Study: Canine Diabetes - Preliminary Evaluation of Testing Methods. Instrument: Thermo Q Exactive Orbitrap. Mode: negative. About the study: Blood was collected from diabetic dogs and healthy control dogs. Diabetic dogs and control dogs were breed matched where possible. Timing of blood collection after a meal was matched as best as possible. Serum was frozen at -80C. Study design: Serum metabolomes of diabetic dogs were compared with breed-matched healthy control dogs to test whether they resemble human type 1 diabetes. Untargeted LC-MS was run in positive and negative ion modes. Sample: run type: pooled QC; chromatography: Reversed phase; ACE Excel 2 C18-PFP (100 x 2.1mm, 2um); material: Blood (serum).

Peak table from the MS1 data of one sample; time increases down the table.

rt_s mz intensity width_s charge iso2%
795 116.8948 5.5e4 13 - -
795 90.9803 4.5e4 29 - -
795 347.1991 3.3e4 3 - -
796 313.2382 7.2e4 3 - -
796 239.0677 4.1e4 2 - -
797 271.2277 5.6e4 2 1 -
797 99.9255 2.2e5 53 - -
798 99.0198 3.3e4 24 - -
799 202.0734 3.2e4 7 - -
799 173.0467 3.0e4 7 - -
800 168.0778 2.9e4 4 - -
800 116.8949 6.7e4 10 - -
800 290.0381 3.5e4 2 - -
800 187.0623 3.0e4 9 - -
800 96.0087 2.9e4 4 - -
800 300.0667 6.9e4 2 1 -
800 271.0642 6.6e4 2 1 -
801 98.0244 7.6e4 156 - -
801 184.8964 4.9e4 157 - -
802 246.8861 5.4e4 77 - -
802 98.9389 1.1e5 31 - -
802 101.9410 4.7e4 104 - -
803 90.9815 3.3e4 3 - -
803 153.8685 1.3e5 127 - -
804 299.9188 4.8e4 108 - -
805 96.9693 1.1e5 13 - -
806 299.2226 3.2e4 2 - -
806 98.9388 1.2e5 3 - -
806 269.1309 1.0e5 43 - -
806 135.9025 3.0e4 9 - -
807 87.0083 1.3e5 70 - -
808 187.9417 1.0e5 143 - -
810 116.8951 6.7e4 3 - -
811 362.8751 7.3e4 135 - -
812 309.1738 8.5e4 8 - -
812 221.9028 3.1e4 67 - -
812 116.9627 7.1e4 10 - -
812 345.1316 6.6e4 2 - -
813 90.9805 4.4e4 8 - -
815 94.9804 3.1e4 33 - -
815 189.9314 1.7e5 193 - -
816 141.0306 3.2e4 3 - -
816 88.9876 1.3e5 11 - -
817 116.9608 7.2e4 1 - -
818 155.8656 8.6e4 108 - -
818 116.8954 7.7e4 8 - -
819 112.9986 1.0e5 3 - -
821 116.9617 8.1e4 6 - -
821 313.2385 5.7e4 2 - -
821 353.2001 4.8e4 8 - -
821 256.0976 4.7e4 2 - -
822 117.0605 3.1e4 2 - -
823 98.9389 1.4e5 20 - -
825 137.8918 6.0e4 99 - -
825 312.1717 4.7e4 16 - -
826 183.9342 3.9e4 1 - -
826 311.1684 2.2e5 28 - -
826 271.2278 3.1e4 2 - -
827 222.0770 5.4e4 2 - -
827 100.9607 1.7e5 146 - -
827 112.9986 1.0e5 7 - -
828 116.9614 8.9e4 8 - -
829 145.9416 1.1e5 180 - -
829 137.8981 4.0e4 89 - -
830 232.9321 5.7e4 115 - -
831 290.8535 4.1e4 88 - -
832 90.9801 4.3e4 14 - -
832 112.9986 9.5e4 2 - -
833 313.2384 4.0e4 2 - -
833 116.9634 8.7e4 16 - -
833 167.0372 3.7e4 2 - -
833 433.1025 3.0e4 2 - -
834 116.8947 9.6e4 25 - -
834 166.0397 4.2e4 2 - -
834 188.0577 3.0e4 2 - -
834 102.9330 1.5e5 120 - -
834 90.9808 4.0e4 23 - -
835 233.1546 3.2e4 2 - -
836 155.0361 3.5e4 2 - -
837 146.0552 3.1e4 6 - -
837 98.9389 1.4e5 11 - -
837 271.2277 3.1e4 2 - -
838 257.1312 3.2e4 2 - -
839 267.1599 3.2e4 2 - -
839 150.9343 3.2e4 44 - -
840 119.9242 3.7e4 59 - -
840 118.9233 6.2e4 2 - -
840 212.9106 9.1e4 75 - -
840 291.1600 5.9e4 3 - -
840 510.1267 3.1e4 7 - -
840 158.9406 3.7e4 70 - -
841 169.0518 3.8e4 2 1 -
841 155.0362 3.6e4 2 - -
842 116.8951 9.8e4 9 - -
844 128.9285 3.9e4 76 - -
844 117.0603 3.2e4 1 - -
844 538.1268 6.2e4 91 1 -
845 88.0035 1.3e5 1 - -
845 84.0086 7.3e4 1 - -
845 72.9925 4.5e4 1 - -
845 183.9341 4.2e4 1 - -
846 135.0677 3.8e4 8 - -
846 146.0723 3.3e4 2 - -
846 131.0443 2.9e4 1 - -
846 135.0565 2.9e4 2 - -
846 291.1600 5.3e4 3 - -
846 204.0889 3.0e4 2 - -
847 183.9343 3.5e4 1 - -
847 196.9215 5.3e4 121 - -
847 820.5604 3.2e4 9 - -
847 247.1702 4.3e4 2 - -
848 299.2588 7.7e4 2 1 -
848 213.0893 3.2e4 8 - -
848 191.0938 2.9e4 3 - -
849 108.0567 3.1e4 4 - -
849 193.9324 3.0e4 15 - -
849 147.9268 7.3e4 129 - -
849 141.0306 3.2e4 2 - -
849 361.2051 1.2e5 2 1 -
849 120.9965 7.5e4 2 - -
851 161.0831 3.7e4 3 - -
851 168.0777 3.0e4 11 - -
851 216.0889 2.9e4 8 - -
851 116.9619 1.0e5 18 - -
851 291.1599 3.3e4 4 - -
851 271.2278 6.1e4 3 - -
851 135.9027 3.0e4 1 - -
851 219.8536 3.1e4 4 - -
852 102.9377 3.0e4 18 - -
852 116.8948 1.0e5 3 - -
852 90.9801 3.9e4 3 - -
852 98.9389 1.6e5 24 - -
853 112.9986 1.1e5 94 - -
853 155.0363 4.1e4 1 - -
853 147.0312 2.9e4 2 - -
853 109.0041 2.9e4 3 - -
853 135.9024 3.0e4 1 - -
853 229.9160 3.0e4 2 - -
854 116.9619 1.0e5 2 - -
854 509.1239 7.2e4 109 - -
854 264.8589 3.6e4 6 - -
855 116.8946 1.0e5 3 1 -
855 90.9801 3.9e4 4 - -
855 299.2589 1.8e5 2 1 -
855 199.8508 9.8e4 146 - -
855 147.0310 3.0e4 3 - -
856 72.9925 3.6e4 2 - -
856 155.0362 4.7e4 3 - -
856 146.0360 3.8e4 3 - -
856 135.0565 3.1e4 3 - -
856 210.0785 3.3e4 2 - -
857 116.9613 1.1e5 12 1 -
857 169.8340 6.6e4 79 - -
857 113.9264 5.2e4 101 - -
857 792.5326 3.4e4 9 - -
858 116.8962 9.4e4 2 - -
858 325.1839 1.7e5 33 - -
858 138.0309 3.4e4 5 - -
858 213.0894 3.1e4 6 - -
858 151.0623 3.6e4 6 - -
858 108.0396 3.1e4 5 - -
859 154.0622 5.1e4 2 - -
859 146.0471 3.2e4 2 - -
860 146.0723 3.3e4 2 - -
860 225.0891 3.2e4 4 - -
860 132.0204 2.9e4 2 - -
860 326.1873 4.1e4 20 - -
860 90.9801 3.8e4 9 - -
860 299.2588 1.6e5 2 1 -
860 293.1786 1.1e5 12 - -
861 510.1266 3.1e4 7 - -
862 135.0677 4.1e4 5 - -
862 141.0208 3.7e4 2 - -
862 200.0581 3.5e4 1 - -
863 167.8366 6.0e4 63 - -
864 119.9241 3.3e4 11 - -
864 135.0677 4.1e4 2 - -
865 147.0311 3.5e4 1 - -
865 210.0785 3.3e4 2 - -
865 870.5477 4.6e4 24 - -
865 141.0668 3.1e4 4 - -
865 98.9389 1.7e5 10 - -
866 187.0623 6.7e4 3 - -
866 147.0310 3.4e4 3 - -
866 156.0565 3.2e4 2 - -
866 225.0892 2.9e4 2 - -
866 200.0940 2.9e4 1 - -
867 833.6064 5.2e4 72 - -
867 367.2462 3.3e4 2 - -
867 108.0566 3.1e4 3 - -
868 818.5342 3.6e4 4 - -
868 116.9614 1.2e5 3 1 -
868 135.9025 3.0e4 4 - -
869 102.9328 1.4e5 17 - -
870 116.8946 1.2e5 13 - -
870 183.9341 3.1e4 2 - -
870 840.5796 2.9e4 2 - -
871 286.9438 2.9e4 2 - -
871 128.8814 2.9e4 33 - -
871 117.0606 3.3e4 2 - -
872 155.0363 6.3e4 2 - -
872 132.0203 4.1e4 2 - -
873 875.4933 4.1e4 45 - -
873 183.0674 2.9e4 4 - -
873 93.0092 2.9e4 2 - -
873 135.0565 3.2e4 4 - -
875 171.8314 3.8e4 15 - -
875 326.1877 3.1e4 1 - -
875 295.2277 3.1e4 2 - -
876 894.5476 9.4e4 94 - -
876 132.0205 6.0e4 2 - -
876 141.0206 4.5e4 2 - -
876 174.0783 3.9e4 5 - -
876 196.0724 3.8e4 4 - -
876 237.0894 3.7e4 2 - -
876 182.0472 3.5e4 2 - -
876 116.9638 9.7e4 3 - -
876 115.0514 2.9e4 2 - -
876 900.5012 6.7e4 84 - -
876 145.9314 4.4e4 21 - -
876 83.9299 3.3e4 1 - -
877 144.9916 3.2e4 10 - -
877 539.1292 3.1e4 2 - -
878 116.8944 1.2e5 8 - -
878 146.0360 5.2e4 7 - -
878 125.9289 4.5e4 31 - -
878 176.8593 3.1e4 8 - -
879 98.9388 1.6e5 128 - -
879 91.0297 1.4e5 25 - -
880 102.9328 1.3e5 1 - -
880 812.5808 3.1e4 1 - -
880 141.0207 3.6e4 1 - -
880 116.9636 1.1e5 5 - -
880 117.0602 4.2e4 3 - -
881 116.7955 3.9e4 3 - -
881 898.4909 1.6e5 87 - -
881 102.9328 1.3e5 8 - -
881 895.5507 5.3e4 69 1 -
882 257.8576 5.1e4 91 - -
883 178.0621 4.6e4 10 - -
883 93.0092 4.2e4 3 - -
883 237.0893 3.3e4 2 - -
883 816.5254 5.5e4 50 - -
883 116.8956 1.3e5 6 - -
883 299.2590 8.9e4 3 1 -
883 141.0206 5.2e4 1 - -
883 297.2434 3.0e4 5 - -
885 141.0305 3.0e4 4 - -
885 116.8934 1.1e5 7 - -
885 840.5774 3.8e4 5 - -
885 135.0200 3.6e4 2 - -
886 101.0242 3.3e4 2 - -
886 899.4945 1.1e5 56 - -
886 205.0730 3.2e4 3 - -
887 116.8948 1.2e5 9 - -
887 95.0248 1.4e5 25 - -
887 141.0207 4.9e4 4 - -
887 174.0784 4.4e4 1 - -
887 216.0890 3.9e4 10 - -
887 94.0407 3.2e4 2 - -
887 164.0828 3.1e4 2 - -
887 156.0315 3.0e4 2 - -
887 106.0119 2.9e4 5 - -
887 179.0575 6.4e4 4 - -
887 191.0937 5.1e4 1 - -
887 147.0311 5.1e4 5 - -
887 200.0939 4.1e4 3 - -
887 133.0600 3.4e4 4 - -
887 155.0461 3.4e4 5 - -
887 228.0891 3.2e4 3 - -
887 243.0994 3.1e4 1 - -
887 188.0942 3.1e4 1 - -
887 128.0254 3.0e4 1 - -
887 203.0938 2.9e4 1 - -
888 84.0198 4.0e4 2 - -
888 237.0893 3.5e4 3 - -
888 116.7951 3.3e4 2 - -
888 117.0605 3.6e4 3 - -
889 223.0278 5.5e4 3 - -
889 116.7977 3.0e4 2 - -
889 240.0596 7.4e4 3 - -
889 241.0561 5.1e4 2 - -
889 285.0651 2.9e4 2 - -
889 165.0408 1.4e5 4 - -
889 81.0453 4.1e4 3 - -
889 507.1216 3.6e4 2 - -
889 121.0599 3.5e4 4 - -
889 94.0406 3.1e4 1 - -
889 172.0280 3.0e4 3 - -
889 158.0359 2.9e4 2 - -
890 84.0086 5.1e4 2 - -
890 345.1856 6.5e4 3 - -
890 339.1996 6.9e4 20 - -
893 84.0198 3.6e4 1 - -
893 90.9807 3.6e4 10 - -
893 299.2589 3.9e4 2 - -
894 874.4913 6.8e4 84 - -
895 167.0573 3.6e4 1 - -
895 820.5603 3.0e4 2 - -
896 116.9616 1.3e5 28 - -
896 840.5768 3.2e4 4 - -
896 116.8951 1.3e5 30 - -
896 211.0737 3.8e4 5 - -
897 249.1493 4.8e4 2 - -
897 297.2431 4.4e4 2 - -
897 820.5619 3.2e4 1 - -
898 84.9902 2.9e4 1 - -
899 197.8078 2.9e4 3 - -
899 792.5352 2.9e4 2 - -
899 156.0314 4.6e4 2 - -
899 133.0600 4.1e4 3 - -
900 117.0458 3.4e4 3 - -
900 838.5967 4.1e4 51 - -
901 84.0198 3.2e4 3 - -
901 174.0671 3.4e4 3 - -
901 116.8936 1.1e5 6 - -
901 141.0207 5.8e4 3 - -
901 876.5018 3.7e4 11 - -
901 132.0319 3.0e4 5 - -
903 116.7958 3.1e4 1 - -
903 185.0468 3.0e4 2 - -
904 144.0444 3.7e4 2 - -
904 920.5628 3.5e4 34 - -
904 117.0457 3.3e4 5 - -
904 167.0363 3.3e4 2 - -
905 163.9081 3.2e4 8 - -
905 297.2431 6.0e4 2 - -
905 84.0198 3.6e4 7 - -
905 299.2589 3.1e4 2 - -
905 119.9469 2.9e4 3 - -
905 271.2277 9.5e4 3 - -
905 212.0941 3.6e4 4 - -
905 792.5310 3.2e4 4 - -
906 252.1002 3.7e4 2 - -
906 237.0892 3.9e4 4 - -
906 164.0828 3.4e4 1 - -
906 139.0512 3.4e4 1 - -
906 204.9346 3.0e4 6 - -
906 184.0720 2.9e4 2 - -
907 901.5062 3.0e4 2 - -
907 116.9637 1.0e5 4 - -
908 269.2120 5.5e4 2 - -
908 90.9807 3.4e4 19 - -
909 116.9617 1.3e5 26 - -
909 203.0937 2.9e4 2 - -
909 924.5073 5.7e4 82 - -
910 840.5820 3.0e4 5 - -
911 116.7956 2.9e4 1 - -
911 204.0888 6.6e4 10 - -
911 155.0462 4.6e4 9 - -
911 162.0784 4.2e4 3 - -
911 187.0735 3.8e4 4 - -
911 255.0998 3.7e4 1 - -
911 901.5070 3.7e4 3 - -
911 209.0582 3.5e4 2 - -
911 184.0719 3.0e4 5 - -
911 133.0600 4.3e4 8 - -
911 201.0891 2.9e4 6 - -
911 223.0735 4.3e4 3 - -
911 162.0309 3.0e4 3 - -
911 197.0580 2.9e4 4 - -
912 117.0288 4.4e4 2 - -
912 151.0129 3.0e4 1 - -
912 925.5107 3.7e4 9 - -
912 174.0423 3.1e4 2 - -
912 181.0732 3.0e4 2 - -
913 144.0442 3.3e4 3 - -
913 141.0207 1.0e5 2 - -
913 211.0736 6.9e4 3 - -
913 212.0941 5.1e4 4 - -
913 119.0487 4.8e4 2 - -
913 201.0781 4.7e4 5 - -
913 125.0549 4.1e4 7 - -
913 158.0359 4.0e4 2 - -
913 189.0416 3.9e4 5 - -
913 181.0519 3.6e4 3 - -
913 110.0248 3.5e4 2 - -
913 167.0363 3.2e4 6 - -
913 144.0201 3.0e4 6 - -
913 239.1049 2.9e4 2 - -
913 119.0613 3.4e4 2 - -
913 149.0548 3.0e4 3 - -
914 117.0602 4.2e4 1 - -
914 92.9285 3.0e4 2 - -
914 116.7954 3.9e4 3 - -
915 275.0110 3.2e4 6 - -
915 146.9658 3.1e4 2 - -
916 119.9329 5.1e4 116 - -
916 174.0670 3.4e4 3 - -
916 252.1001 3.8e4 3 - -
916 182.0566 3.1e4 3 - -
917 111.0198 1.0e5 123 - -
917 196.0627 9.0e4 4 - -
917 225.0891 8.2e4 10 - -
917 117.0288 6.1e4 3 - -
917 243.0997 4.4e4 3 - -
917 106.0697 4.1e4 8 - -
917 123.0314 4.0e4 2 - -
917 132.0320 3.7e4 3 - -
917 185.0467 3.7e4 2 - -
